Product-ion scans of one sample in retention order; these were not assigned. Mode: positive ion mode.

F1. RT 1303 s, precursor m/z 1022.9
449.4 (47)
515.4 (10)
621.6 (32)
639.6 (74)
653.6 (9)
657.6 (100)
741.7 (42)
937.8 (80)
955.7 (70)
973.7 (15)

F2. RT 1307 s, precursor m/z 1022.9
449.4 (46)
531.4 (11)
621.6 (27)
639.6 (85)
657.5 (100)
741.7 (43)
937.7 (77)
955.2 (9)
955.8 (85)
973.7 (10)

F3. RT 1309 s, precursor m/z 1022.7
449.5 (29)
515.5 (11)
531.4 (15)
603.7 (9)
621.7 (62)
639.6 (80)
657.6 (100)
741.6 (54)
937.8 (48)
955.7 (100)

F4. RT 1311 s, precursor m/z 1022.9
449.4 (41)
515.6 (12)
603.7 (16)
621.6 (50)
639.6 (91)
657.6 (100)
741.6 (80)
937.8 (91)
955.7 (82)
973.7 (21)

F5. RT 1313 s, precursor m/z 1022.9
449.4 (46)
515.4 (11)
621.6 (54)
639.5 (92)
653.5 (9)
657.5 (79)
671.7 (11)
741.7 (77)
937.7 (86)
955.7 (100)

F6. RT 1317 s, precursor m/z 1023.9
449.3 (21)
621.5 (25)
622.6 (42)
639.7 (49)
640.7 (54)
657.8 (43)
658.5 (46)
742.7 (53)
938.8 (84)
956.7 (100)

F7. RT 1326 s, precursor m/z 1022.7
443.4 (15)
449.4 (46)
621.6 (50)
639.6 (82)
657.6 (100)
671.5 (15)
741.6 (58)
759.7 (11)
937.8 (72)
955.8 (98)

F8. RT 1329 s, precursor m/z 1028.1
729.7 (5)
977.9 (5)
979.0 (3)
984.0 (16)
984.9 (10)
995.9 (4)
1009.9 (100)
1010.9 (53)

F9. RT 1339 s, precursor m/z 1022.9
429.5 (9)
449.3 (53)
515.2 (12)
621.6 (70)
639.5 (82)
657.6 (87)
741.8 (48)
937.8 (69)
955.6 (100)
973.7 (11)

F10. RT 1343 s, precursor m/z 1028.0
729.7 (5)
977.9 (5)
984.0 (18)
985.0 (6)
996.1 (2)
997.1 (2)
1009.9 (100)
1010.9 (44)

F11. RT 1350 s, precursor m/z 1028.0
711.6 (2)
729.7 (2)
977.9 (5)
978.9 (4)
983.9 (19)
985.0 (10)
995.7 (3)
996.7 (3)
1009.9 (100)
1011.0 (60)

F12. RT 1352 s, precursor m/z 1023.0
431.5 (7)
449.4 (62)
515.4 (10)
621.6 (36)
639.6 (84)
657.6 (100)
671.7 (9)
741.7 (37)
937.7 (61)
955.7 (98)

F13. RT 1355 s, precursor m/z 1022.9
331.2 (10)
449.5 (30)
613.7 (9)
621.6 (34)
639.5 (61)
657.6 (100)
741.7 (34)
937.8 (39)
955.8 (70)
973.6 (17)

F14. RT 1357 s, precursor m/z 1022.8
449.4 (21)
515.4 (11)
621.6 (48)
635.5 (9)
639.5 (79)
653.8 (12)
657.5 (80)
741.7 (40)
937.8 (43)
955.8 (100)

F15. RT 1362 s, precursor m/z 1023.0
431.6 (15)
443.5 (19)
449.4 (59)
621.7 (41)
639.6 (65)
657.6 (94)
741.7 (48)
937.7 (88)
955.8 (100)
969.8 (9)

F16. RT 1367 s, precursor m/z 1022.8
449.4 (37)
595.9 (10)
621.7 (28)
639.5 (96)
657.6 (100)
671.7 (16)
741.6 (44)
937.9 (55)
955.8 (90)
973.9 (12)

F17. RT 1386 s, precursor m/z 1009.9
585.6 (12)
629.6 (30)
667.7 (15)
711.6 (100)
712.7 (14)
729.7 (12)
960.0 (7)
965.9 (59)
966.8 (16)
977.9 (11)

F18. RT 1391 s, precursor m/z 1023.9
449.4 (22)
622.7 (19)
639.5 (44)
640.6 (43)
657.6 (54)
658.5 (53)
741.6 (21)
742.7 (49)
938.9 (62)
956.8 (100)

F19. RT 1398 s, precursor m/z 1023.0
449.4 (55)
533.7 (13)
595.5 (12)
621.6 (30)
639.5 (63)
657.6 (81)
741.6 (48)
937.7 (77)
955.8 (100)
973.6 (11)

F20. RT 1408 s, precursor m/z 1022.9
405.3 (10)
429.5 (9)
449.4 (59)
603.5 (9)
621.6 (33)
639.6 (81)
657.6 (100)
741.7 (51)
937.7 (82)
955.8 (85)

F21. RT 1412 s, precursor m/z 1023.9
449.4 (35)
450.4 (23)
622.5 (36)
639.6 (32)
640.6 (66)
657.4 (38)
658.6 (78)
742.6 (32)
938.9 (73)
956.7 (100)

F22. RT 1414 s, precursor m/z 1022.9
431.4 (10)
449.4 (43)
531.3 (12)
621.7 (53)
639.6 (77)
657.6 (100)
741.6 (44)
937.8 (60)
955.7 (91)
973.7 (13)

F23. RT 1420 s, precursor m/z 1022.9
443.5 (8)
449.4 (43)
595.6 (7)
621.5 (33)
639.6 (65)
653.5 (7)
657.6 (100)
741.6 (44)
937.7 (58)
955.7 (69)

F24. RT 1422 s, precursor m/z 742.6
349.2 (2)
407.3 (2)
449.3 (26)
461.5 (15)
531.4 (3)
621.6 (4)
639.6 (14)
657.6 (100)
675.5 (54)

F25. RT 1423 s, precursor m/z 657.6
265.0 (10)
425.4 (8)
429.5 (11)
449.3 (12)
469.5 (9)
487.5 (8)
497.4 (7)
595.7 (12)
621.6 (38)
639.5 (100)

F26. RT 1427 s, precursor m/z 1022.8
449.4 (55)
515.4 (8)
621.6 (41)
639.6 (89)
657.5 (100)
741.7 (42)
937.8 (67)
955.2 (8)
955.8 (77)
973.8 (12)

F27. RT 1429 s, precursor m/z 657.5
307.2 (9)
329.3 (11)
377.2 (8)
429.5 (7)
443.4 (11)
449.4 (13)
513.6 (9)
515.4 (6)
621.6 (19)
639.7 (100)

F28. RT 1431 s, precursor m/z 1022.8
443.4 (9)
449.3 (43)
515.5 (9)
621.6 (42)
639.5 (79)
657.6 (100)
741.6 (49)
937.8 (79)
955.8 (87)
973.7 (10)

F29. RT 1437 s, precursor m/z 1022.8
443.3 (9)
449.4 (46)
603.6 (8)
621.5 (41)
639.5 (84)
657.6 (100)
741.7 (42)
927.8 (13)
937.7 (74)
955.7 (77)

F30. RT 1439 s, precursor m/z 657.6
331.3 (8)
425.6 (5)
429.5 (10)
449.5 (11)
463.3 (7)
513.5 (6)
595.6 (13)
613.6 (7)
621.6 (16)
639.5 (100)

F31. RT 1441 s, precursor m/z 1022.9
449.5 (48)
515.4 (7)
621.6 (43)
639.5 (78)
657.6 (100)
741.7 (47)
927.7 (8)
937.8 (59)
955.7 (89)
973.8 (12)

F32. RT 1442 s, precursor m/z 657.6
387.4 (5)
429.4 (8)
443.3 (12)
449.5 (13)
513.5 (8)
533.4 (5)
579.6 (7)
613.7 (8)
621.6 (21)
639.6 (100)

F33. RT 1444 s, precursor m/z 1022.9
431.4 (7)
443.5 (8)
449.4 (47)
515.5 (11)
621.6 (42)
639.5 (94)
657.6 (100)
741.6 (46)
937.8 (71)
955.7 (86)

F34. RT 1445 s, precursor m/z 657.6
319.4 (8)
429.3 (6)
443.3 (7)
449.3 (6)
513.6 (6)
595.6 (10)
603.7 (5)
613.5 (12)
621.6 (16)
639.6 (100)

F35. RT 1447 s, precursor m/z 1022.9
449.4 (47)
515.4 (8)
621.6 (41)
639.6 (78)
657.6 (100)
671.6 (8)
741.6 (50)
937.7 (65)
955.7 (91)
973.8 (10)

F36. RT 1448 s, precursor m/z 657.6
389.5 (6)
443.6 (11)
449.3 (7)
451.5 (6)
469.6 (6)
487.4 (5)
595.6 (7)
613.5 (6)
621.6 (23)
639.6 (100)

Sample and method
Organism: Celastrus orbiculatus
Acquired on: Thermo LTQ
Title: 20200424 Celastrace orbiculatus CBNU
